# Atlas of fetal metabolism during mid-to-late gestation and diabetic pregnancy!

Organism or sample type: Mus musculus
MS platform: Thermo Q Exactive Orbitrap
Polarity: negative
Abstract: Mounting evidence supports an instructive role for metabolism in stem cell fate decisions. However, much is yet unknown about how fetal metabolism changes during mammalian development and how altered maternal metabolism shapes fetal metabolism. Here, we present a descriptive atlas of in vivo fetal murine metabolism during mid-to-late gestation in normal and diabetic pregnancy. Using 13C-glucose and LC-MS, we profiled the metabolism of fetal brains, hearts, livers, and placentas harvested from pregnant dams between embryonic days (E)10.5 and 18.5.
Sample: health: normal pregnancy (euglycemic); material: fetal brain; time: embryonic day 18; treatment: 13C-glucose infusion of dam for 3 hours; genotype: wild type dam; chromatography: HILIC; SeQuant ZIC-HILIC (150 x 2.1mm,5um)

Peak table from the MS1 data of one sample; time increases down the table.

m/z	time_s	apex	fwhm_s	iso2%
180.9561	1357	1.1e5	159	-
74.9921	1357	7.8e4	191	-
114.9497	1357	4.4e4	194	-
268.0694	1357	3.7e4	142	-
148.9598	1357	3.5e4	139	-
132.9823	1357	2.8e4	121	-
280.9037	1357	2.8e4	142	-
214.9318	1357	2.4e4	128	-
188.9525	1357	2.2e4	142	-
256.8890	1357	1.6e4	114	-
238.9468	1357	1.6e4	146	-
123.0180	1357	1.5e4	55	-
112.9340	1357	1.1e4	170	-
222.9132	1361	1.0e5	156	-
109.0388	1361	8.1e4	107	-
246.9281	1361	7.1e4	159	16
83.0233	1361	5.3e4	72	-
136.0496	1361	4.5e4	69	-
162.9583	1361	4.2e4	166	-
125.0337	1361	4.1e4	93	-
148.0496	1361	2.9e4	52	-
122.0340	1361	2.7e4	100	-
134.0340	1361	2.6e4	72	-
262.9056	1361	2.5e4	135	-
107.0232	1361	2.4e4	86	-
127.0493	1361	2.4e4	142	-
132.0547	1361	2.3e4	117	-
113.0337	1361	2.3e4	114	-
110.0340	1361	2.1e4	107	-
97.0389	1361	2.0e4	117	-
163.0604	1361	2.0e4	96	-
305.9920	1361	1.9e4	120	-
108.0184	1361	1.9e4	48	-
95.0232	1361	1.8e4	100	-
99.0181	1361	1.6e4	110	-
306.8952	1361	1.6e4	163	-
140.0445	1361	1.6e4	104	-
175.0604	1361	1.5e4	66	-
164.0447	1361	1.4e4	93	-
138.0289	1361	1.4e4	66	-
139.0493	1361	1.3e4	100	-
284.0467	1361	1.2e4	128	-
240.0205	1361	1.2e4	125	-
141.0285	1361	1.1e4	76	-
346.8744	1361	1.1e4	142	-
371.9631	1361	9.8e3	117	-
330.0069	1361	9.6e3	146	-
152.9692	1361	9.4e3	142	-
334.0406	1361	9.2e3	128	-
188.9373	1364	1.5e5	180	-
106.0392	1364	1.0e5	85	-
166.9554	1364	5.8e4	190	-
294.9014	1364	3.4e4	40	-
182.8962	1364	2.7e4	33	-
105.0439	1364	1.7e4	44	-
91.0284	1364	1.5e4	99	-
92.0236	1364	1.4e4	104	-
107.0344	1364	1.4e4	75	-
150.0652	1364	1.3e4	93	-
138.0652	1364	1.2e4	51	-
111.0545	1364	1.1e4	69	-
350.8675	1364	1.1e4	17	-
228.9301	1367	1.1e5	173	-
312.0090	1367	5.7e4	47	-
354.8761	1367	5.5e4	165	-
182.9294	1367	3.5e4	80	-
117.9267	1367	3.2e4	23	-
377.9802	1367	2.4e4	33	-
336.8655	1367	2.4e4	190	-
334.8929	1367	1.8e4	37	-
166.0448	1367	1.6e4	148	-
339.1973	1371	8.8e4	23	-
314.8838	1371	7.5e4	176	-
332.8939	1371	4.0e4	172	-
292.1900	1371	3.9e4	20	-
195.9039	1371	3.3e4	23	-
134.9710	1371	3.1e4	61	-
376.8579	1371	2.7e4	176	-
414.8422	1371	2.6e4	30	-
361.2574	1371	2.5e4	20	-
253.1427	1371	1.7e4	23	-
257.2378	1371	1.4e4	48	-
315.8830	1371	1.4e4	163	-
110.9981	1371	1.4e4	13	-
234.1480	1371	1.2e4	20	-
192.9094	1371	1.1e4	16	-
547.9512	1371	1.0e4	47	-
330.8574	1371	9.2e3	30	-
328.9227	1374	1.7e5	172	10
406.8994	1374	1.2e5	27	11
297.1509	1374	1.1e5	20	-
490.8705	1374	9.8e4	20	-
154.9452	1374	9.1e4	30	-
235.1195	1374	6.5e4	23	-
488.8735	1374	5.2e4	20	-
265.1461	1374	4.0e4	23	-
318.9022	1374	2.9e4	23	-
316.9048	1374	2.6e4	16	-
272.8814	1374	2.2e4	23	-
184.9507	1374	2.2e4	73	-
428.8700	1374	2.0e4	16	-
299.2571	1374	1.8e4	20	-
235.1320	1374	1.3e4	16	-
499.1458	1374	1.2e4	16	-
436.8235	1374	1.2e4	16	-
94.9818	1374	1.0e4	26	-
355.9985	1374	1.0e4	78	-
207.1371	1374	9.8e3	16	-
286.0112	1374	9.6e3	183	-
492.8677	1377	8.3e4	20	-
173.9555	1377	7.2e4	30	-
232.9228	1377	7.1e4	27	-
226.1792	1377	3.7e4	34	-
272.0169	1377	3.5e4	190	-
494.8646	1377	3.3e4	20	-
392.8605	1377	3.1e4	33	-
148.9504	1377	2.4e4	13	-
221.1528	1377	2.4e4	23	-
207.0100	1377	2.2e4	27	-
143.9135	1377	2.0e4	20	-
236.1638	1377	1.8e4	16	-
485.1300	1377	1.6e4	23	-
430.8684	1377	1.5e4	16	-
276.1949	1377	1.5e4	23	-
310.9000	1377	1.3e4	30	-
525.9692	1377	1.1e4	44	-
235.1796	1380	9.9e4	23	-
189.1296	1380	7.7e4	23	-
174.9527	1380	4.4e4	30	-
247.1797	1380	2.8e4	20	-
208.9327	1380	2.5e4	37	-
194.9381	1380	2.4e4	44	-
184.9308	1380	2.4e4	71	-
160.0746	1380	2.3e4	17	-
133.0638	1380	2.3e4	20	-
278.1854	1380	1.6e4	13	-
248.1637	1380	1.5e4	20	-
195.1008	1380	1.4e4	23	-
308.0554	1380	1.4e4	233	-
336.3248	1380	1.3e4	20	-
233.9224	1380	1.2e4	30	-
388.8888	1380	1.2e4	37	-
156.9530	1380	1.0e4	55	-
155.9449	1380	9.5e3	16	-
313.9286	1380	9.2e3	24	-
210.9297	1380	9.1e3	45	-
182.9867	1384	6.7e4	23	-
248.9714	1384	4.7e4	13	-
235.9516	1384	3.8e4	41	-
205.1577	1384	3.7e4	23	-
233.1891	1384	3.1e4	17	-
123.9001	1384	2.8e4	38	-
167.1169	1384	2.3e4	30	-
105.9340	1384	2.3e4	48	-
160.9095	1384	2.0e4	24	-
167.0517	1384	1.6e4	68	-
329.2857	1384	1.5e4	24	-
275.0889	1384	1.3e4	17	-
219.2087	1384	1.1e4	71	-
398.8697	1384	1.0e4	185	-
219.1381	1384	9.3e3	169	-
114.9343	1387	5.2e4	139	-
411.0868	1387	4.3e4	70	-
163.1106	1387	3.0e4	14	-
182.9791	1387	2.3e4	79	-
158.9096	1387	2.1e4	24	-
183.0793	1387	1.5e4	20	-
175.0228	1387	1.5e4	102	-
306.0011	1387	9.2e3	94	-
343.0609	1391	2.9e4	60	-
192.0209	1391	1.2e4	34	-
94.9817	1391	1.0e4	25	-
220.8851	1391	9.4e3	35	-
182.9445	1394	3.1e4	40	-
120.0435	1394	2.2e4	38	-
94.9755	1394	1.1e4	120	-
287.9906	1394	9.3e3	32	-
184.9858	1398	2.6e4	69	-
209.0282	1398	1.8e4	100	-
129.0367	1398	1.0e4	282	-
432.8953	1398	9.6e3	46	-
182.9693	1401	5.9e4	286	-
126.9030	1401	1.3e4	81	-
184.9676	1405	1.7e4	101	-
335.8996	1405	1.2e4	157	-
182.9866	1408	7.4e4	43	-
167.0516	1408	1.5e4	33	-
182.9366	1412	7.3e4	11	-
306.0743	1412	2.2e4	132	-
94.9693	1412	1.8e4	25	-
200.9098	1412	1.5e4	82	-
184.9360	1416	6.9e4	122	-
398.0181	1416	2.0e4	108	-
358.8779	1416	1.8e4	150	-
88.9862	1416	1.1e4	64	-
136.9403	1416	1.1e4	122	-
337.8958	1416	1.1e4	129	-
320.0599	1416	1.1e4	47	-
133.0123	1416	1.0e4	194	-
182.9460	1423	2.8e4	112	-
116.9325	1423	2.3e4	111	-
166.0380	1423	1.1e4	18	-
336.8961	1427	4.4e4	153	-
396.0228	1427	4.4e4	108	-
186.9315	1427	2.6e4	136	-
109.9400	1427	1.6e4	108	-
440.8690	1427	1.3e4	137	-
186.5160	1427	1.1e4	94	-
300.9085	1427	9.2e3	129	-
139.9361	1430	5.0e4	104	-
124.0054	1430	3.2e4	118	-
137.0255	1430	1.1e4	199	-
275.9332	1434	2.2e4	200	-
100.0206	1434	9.6e3	421	-
77.0127	1437	1.3e4	169	-
135.9599	1437	9.2e3	58	-
166.0747	1441	2.4e4	40	-
182.9954	1441	2.2e4	87	-
182.9546	1445	6.1e4	241	-
380.9028	1445	2.1e4	147	-
141.9357	1445	1.6e4	108	-
379.9062	1445	1.3e4	172	-
260.9161	1445	9.7e3	189	-
83.0233	1448	1.0e4	97	-
181.0848	1448	9.9e3	192	-
182.9349	1452	8.4e4	18	-
182.9864	1452	7.7e4	22	-
183.0279	1452	2.7e4	22	-
259.9189	1452	1.6e4	165	-
374.0413	1452	1.6e4	126	-
135.9258	1452	1.0e4	101	-
257.9229	1456	2.5e4	193	-
301.9294	1456	9.8e3	119	-
110.0592	1456	9.4e3	76	-
106.0392	1459	6.4e4	15	-
163.9855	1459	1.8e4	136	-
276.9298	1466	8.0e4	203	-
167.0516	1466	2.0e4	50	-
258.1117	1466	1.1e4	40	-
302.9259	1470	1.8e4	133	-
402.8845	1470	1.1e4	140	-
94.9818	1470	9.5e3	32	-
194.1168	1474	1.1e4	69	-
166.0284	1477	2.4e4	69	-
184.9505	1477	2.2e4	86	-
241.9631	1477	1.3e4	252	-
182.9367	1481	8.1e4	46	-
242.9593	1481	2.6e4	165	-
94.9692	1481	1.6e4	57	-
175.0744	1481	9.4e3	39	-
182.9291	1485	3.0e4	65	-
137.9892	1485	9.7e3	118	-
182.9434	1488	2.0e4	65	-
211.1069	1488	9.2e3	61	-
167.0515	1492	1.8e4	18	-
237.1324	1492	1.3e4	107	-
184.9296	1495	2.3e4	18	-
183.0285	1495	2.3e4	25	-
182.9947	1499	1.6e4	28	-
163.0745	1499	9.3e3	141	-
187.1318	1503	1.0e4	207	-
279.2310	1506	9.4e3	167	-
184.0961	1506	9.3e3	97	-
184.9317	1513	2.7e4	86	-
167.0517	1517	2.2e4	35	-
223.0265	1517	1.1e4	296	-
200.9491	1517	9.9e3	165	-
182.9454	1520	2.6e4	18	-
166.0383	1520	1.1e4	14	-
99.0062	1520	1.0e4	64	-
408.1665	1520	9.7e3	113	-
155.0329	1520	9.6e3	117	-
182.9553	1527	5.9e4	43	-
180.0647	1527	1.0e4	217	-
160.0231	1527	9.8e3	211	-
182.9899	1534	7.8e4	53	-
184.9875	1534	2.9e4	97	-
166.0763	1534	2.8e4	93	-
172.0596	1534	1.0e4	177	-
167.0515	1541	1.8e4	14	-
182.9354	1545	8.5e4	63	-
166.0294	1545	2.6e4	117	-
227.1633	1545	1.0e4	222	-
182.9292	1549	2.9e4	60	-
106.0391	1552	1.4e4	74	-
167.0516	1556	2.2e4	32	-
184.9755	1556	9.2e3	53	-
221.9340	1559	9.6e3	140	-
94.9911	1566	3.0e4	21	-
169.0852	1566	1.9e4	279	-
183.0022	1566	1.0e4	113	-
182.9945	1570	2.1e4	35	-
79.9552	1573	3.1e4	244	-
184.9316	1573	2.7e4	60	-
166.0739	1573	2.4e4	46	-
184.9846	1573	2.3e4	42	-
99.0063	1573	1.0e4	59	-
184.9505	1577	2.5e4	71	-
166.0450	1577	2.5e4	275	-
182.9461	1580	1.8e4	21	-
166.0639	1580	1.7e4	21	-
182.9539	1584	6.7e4	303	-
167.0516	1584	2.0e4	28	-
166.0308	1591	2.2e4	35	-
182.9902	1598	7.8e4	35	-
182.9961	1598	2.1e4	94	-
103.9183	1605	4.1e4	21	-
106.9417	1605	3.9e4	17	-
182.9450	1615	2.8e4	35	-
166.0639	1615	1.8e4	21	-
184.9846	1619	2.3e4	20	-
79.9551	1622	3.1e4	28	-
182.9811	1622	1.7e4	38	-
182.9910	1632	7.3e4	34	-
166.0772	1632	2.3e4	31	-
182.8954	1643	3.1e4	14	-
182.9894	1646	7.8e4	35	-
99.0062	1646	9.9e3	45	-
182.9295	1650	4.0e4	100	-
182.9781	1650	2.9e4	55	-
182.9826	1660	9.4e3	17	-
